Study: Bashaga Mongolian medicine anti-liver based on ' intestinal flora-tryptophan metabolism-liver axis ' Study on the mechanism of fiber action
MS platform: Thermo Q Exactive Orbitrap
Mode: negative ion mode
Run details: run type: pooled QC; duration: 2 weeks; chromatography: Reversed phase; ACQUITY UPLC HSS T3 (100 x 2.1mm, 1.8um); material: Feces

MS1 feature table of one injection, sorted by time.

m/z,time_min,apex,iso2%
153.0043,11.40,8.3e4,-
117.9308,11.40,4.2e4,-
134.9263,11.40,4.0e4,-
493.3511,11.40,3.7e4,-
471.2668,11.40,3.6e4,-
102.9306,11.43,3.5e5,-
146.9207,11.43,3.3e5,-
121.0282,11.43,2.8e5,-
115.9161,11.43,2.3e5,-
573.4520,11.43,2.1e5,-
396.1460,11.43,2.0e5,-
264.9445,11.43,2.0e5,-
248.9215,11.43,1.9e5,-
115.9533,11.43,1.6e5,-
115.8861,11.43,1.5e5,-
259.9503,11.43,1.2e5,-
180.9995,11.43,1.2e5,-
177.9076,11.43,1.1e5,-
367.9179,11.43,1.1e5,-
216.8798,11.47,3.7e5,-
115.9151,11.47,3.0e5,-
218.8759,11.47,2.0e5,-
452.8960,11.47,1.0e5,-
202.9281,11.47,8.6e4,-
289.9022,11.47,6.2e4,-
158.9381,11.47,5.9e4,-
200.8508,11.47,5.1e4,-
549.0861,11.51,1.5e5,-
299.9309,11.51,1.0e5,-
166.0216,11.51,1.0e5,-
218.8244,11.51,1.0e5,-
128.9273,11.51,8.2e4,-
199.9109,11.51,7.1e4,-
510.3402,11.51,6.5e4,-
214.9527,11.51,6.5e4,-
136.8619,11.51,6.3e4,-
537.8732,11.51,6.1e4,-
374.8795,11.54,1.1e5,-
235.8195,11.58,2.0e5,-
626.7932,11.58,1.3e5,-
326.1873,11.58,9.0e4,-
268.7789,11.58,8.0e4,-
376.8769,11.58,5.1e4,-
663.3559,11.58,5.1e4,-
519.2414,11.61,2.5e5,-
407.1894,11.61,9.3e4,-
574.4550,11.61,8.5e4,-
115.9520,11.61,8.4e4,-
594.9677,11.61,8.3e4,-
245.0024,11.61,8.3e4,-
408.7906,11.61,7.2e4,-
356.9564,11.61,6.8e4,-
314.8347,11.61,6.7e4,-
482.7913,11.61,6.4e4,-
141.9226,11.65,4.0e5,-
593.4787,11.65,3.2e5,-
253.7935,11.65,2.0e5,-
284.8411,11.65,1.3e5,-
614.9521,11.65,1.2e5,-
155.8645,11.65,1.2e5,-
596.9640,11.65,1.1e5,-
676.4388,11.65,6.7e4,-
679.3506,11.65,5.5e4,-
457.3688,11.65,5.3e4,-
199.8637,11.65,4.1e4,-
201.8582,11.68,5.3e5,-
456.8386,11.68,1.8e5,-
255.7907,11.68,1.5e5,-
286.8836,11.68,1.4e5,-
202.8566,11.68,1.3e5,-
541.8163,11.68,1.2e5,-
323.8131,11.68,1.0e5,-
244.8483,11.68,8.7e4,-
223.8405,11.68,6.3e4,-
130.0398,11.68,5.7e4,-
191.1071,11.68,5.6e4,-
332.9319,11.68,4.6e4,-
220.8216,11.68,4.3e4,-
578.7466,11.68,4.0e4,-
231.8991,11.68,3.6e4,-
397.3323,11.72,3.6e5,-
371.8611,11.72,2.3e5,-
395.1897,11.72,4.6e4,-
423.3477,11.79,4.8e5,-
226.8297,11.79,3.4e5,-
558.9242,11.79,2.5e5,-
904.8546,11.79,1.8e5,-
906.8512,11.79,1.3e5,-
521.2571,11.79,1.2e5,-
902.8573,11.79,1.2e5,-
243.9110,11.79,9.8e4,-
237.8167,11.79,8.6e4,-
224.8030,11.79,8.1e4,-
369.1735,11.79,7.6e4,-
146.9706,11.79,7.2e4,-
603.4621,11.79,7.1e4,-
386.2370,11.79,6.5e4,-
382.9429,11.79,6.0e4,-
493.7678,11.79,5.3e4,-
711.7700,11.79,5.2e4,-
818.7300,11.79,4.6e4,-
629.8117,11.79,4.4e4,-
236.8167,11.83,3.6e5,-
366.9398,11.83,3.5e5,-
163.9109,11.83,1.4e5,-
221.8740,11.83,1.4e5,-
654.4582,11.83,1.3e5,-
159.8858,11.83,1.3e5,-
368.9373,11.83,1.2e5,-
527.3045,11.83,9.8e4,-
502.8502,11.83,9.7e4,-
223.8719,11.83,9.5e4,-
232.8250,11.83,9.2e4,-
560.9213,11.83,8.8e4,-
231.9311,11.83,6.3e4,-
481.1236,11.83,6.1e4,-
211.8819,11.83,5.7e4,-
200.9538,11.83,5.3e4,-
636.4467,11.83,5.1e4,-
544.8349,11.83,4.6e4,-
244.0017,11.83,4.1e4,-
118.9255,11.86,1.4e5,-
146.9587,11.86,9.2e4,-
162.0186,11.86,4.2e4,-
525.3252,11.90,2.2e5,-
322.8936,11.90,3.5e4,-
255.7907,11.93,7.5e4,-
173.9647,11.93,7.5e4,-
651.2538,11.93,7.2e4,-
245.9027,11.97,3.0e5,-
353.2002,11.97,2.0e5,-
566.2763,11.97,1.6e5,-
505.2630,12.00,1.8e5,-
118.9256,12.00,1.1e5,-
417.8724,12.00,8.0e4,-
509.2937,12.00,6.0e4,-
575.4667,12.00,5.3e4,-
119.0237,12.00,4.7e4,-
718.5004,12.04,1.5e5,-
511.2734,12.04,1.4e5,-
698.9097,12.04,5.8e4,-
647.4879,12.04,4.0e4,-
517.2260,12.08,1.7e5,-
488.8804,12.08,7.6e4,-
483.3065,12.08,5.2e4,-
266.0432,12.08,4.0e4,-
382.2211,12.11,2.5e5,-
241.8987,12.11,1.7e5,-
479.1545,12.11,1.0e5,-
270.7782,12.11,1.0e5,-
403.9028,12.11,9.2e4,-
175.0253,12.11,8.8e4,-
441.9339,12.11,7.7e4,-
467.1986,12.11,7.0e4,-
148.0141,12.11,6.2e4,-
243.8823,12.11,6.2e4,-
573.8576,12.11,6.2e4,-
360.7145,12.11,6.1e4,-
620.8346,12.11,6.1e4,-
107.0237,12.11,5.9e4,-
143.0352,12.11,5.7e4,-
230.8807,12.11,5.5e4,-
133.9985,12.11,5.4e4,-
594.4812,12.11,5.3e4,-
894.7720,12.11,4.1e4,-
203.0204,12.15,1.1e5,-
587.8272,12.15,9.4e4,-
535.8576,12.15,8.9e4,-
526.9114,12.15,5.7e4,-
507.3142,12.15,5.2e4,-
106.0397,12.15,4.9e4,-
402.8953,12.15,4.7e4,-
741.8085,12.18,4.6e5,-
220.9480,12.18,3.8e5,-
826.7860,12.18,3.3e5,-
250.8915,12.18,1.4e5,-
390.9037,12.18,1.2e5,-
560.8584,12.18,7.7e4,-
305.9263,12.18,7.0e4,-
493.2997,12.18,5.9e4,-
245.8816,12.18,5.3e4,-
151.9976,12.18,4.0e4,-
658.8347,12.18,4.0e4,-
909.7210,12.18,3.9e4,-
730.8126,12.18,3.8e4,-
187.0254,12.22,1.0e5,-
475.8812,12.22,9.8e4,-
511.3094,12.22,9.3e4,-
195.9053,12.22,7.7e4,-
171.0302,12.22,7.1e4,-
190.9373,12.22,5.0e4,-
645.8357,12.22,4.6e4,-
149.9857,12.22,4.6e4,-
155.0352,12.22,4.4e4,-
197.0098,12.26,5.4e4,-
126.9038,12.29,5.0e5,-
182.9185,12.29,4.9e5,-
244.8965,12.29,4.7e5,-
226.9088,12.29,4.4e5,-
137.0233,12.29,4.3e5,-
